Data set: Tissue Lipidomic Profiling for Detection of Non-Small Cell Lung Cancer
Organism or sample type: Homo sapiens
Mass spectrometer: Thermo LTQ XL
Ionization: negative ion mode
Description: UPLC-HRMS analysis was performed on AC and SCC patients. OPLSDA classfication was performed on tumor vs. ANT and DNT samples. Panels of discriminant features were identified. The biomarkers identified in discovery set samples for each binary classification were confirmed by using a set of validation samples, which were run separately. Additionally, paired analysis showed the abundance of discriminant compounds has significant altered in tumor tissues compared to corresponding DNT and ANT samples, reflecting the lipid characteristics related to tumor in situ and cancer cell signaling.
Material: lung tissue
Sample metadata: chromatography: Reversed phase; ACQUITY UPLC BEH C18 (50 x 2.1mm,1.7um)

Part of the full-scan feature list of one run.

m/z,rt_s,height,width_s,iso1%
161.884,1031,6.8e4,17,-
255.233,1032,5.8e4,27,-
181.079,1033,1.8e5,23,-
101.023,1033,1.3e5,113,-
736.137,1033,5.3e4,13,-
140.070,1035,6.4e5,7,-
537.107,1037,6.5e4,15,-
700.909,1037,6.5e4,8,-
150.019,1037,5.7e4,12,-
455.069,1038,7.7e4,24,-
228.160,1038,5.2e4,8,-
140.070,1039,6.3e5,5,-
149.023,1039,5.7e4,56,-
181.062,1040,1.7e5,12,-
126.899,1042,6.4e4,7,-
512.990,1042,6.0e4,13,-
215.993,1042,6.0e4,58,-
181.078,1043,1.7e5,32,-
279.989,1043,5.5e4,23,-
495.000,1044,5.5e4,44,-
140.070,1045,6.4e5,9,-
123.019,1045,6.2e4,22,-
180.030,1045,5.6e4,14,-
435.076,1046,5.5e4,8,-
517.990,1046,5.5e4,41,-
571.020,1047,5.2e4,10,-
102.955,1048,9.6e4,30,-
181.062,1050,1.5e5,7,-
122.035,1050,1.4e5,17,-
974.979,1050,6.4e4,21,-
354.705,1050,5.2e4,13,-
411.073,1051,6.2e4,29,-
184.889,1051,5.6e4,39,-
136.039,1051,5.4e4,30,-
219.052,1052,5.8e4,24,-
139.014,1052,5.6e4,16,-
381.099,1052,5.6e4,20,-
140.070,1053,6.2e5,8,-
144.991,1053,5.5e4,16,-
204.029,1054,5.4e4,9,-
126.909,1055,5.7e4,14,-
455.135,1057,7.3e4,27,-
377.111,1057,5.9e4,5,-
367.264,1057,5.2e4,22,-
355.086,1058,6.3e4,35,-
472.079,1058,5.5e4,43,-
280.983,1059,5.4e4,80,-
341.130,1060,5.2e4,10,-
139.006,1061,3.3e5,12,-
177.030,1061,6.2e4,14,-
451.019,1061,5.8e4,19,-
374.907,1061,5.6e4,23,-
173.830,1064,6.6e4,24,-
405.081,1064,5.9e4,22,-
181.062,1068,1.6e5,5,-
145.051,1071,6.7e4,17,-
249.964,1072,7.0e4,35,-
219.052,1075,7.1e4,10,-
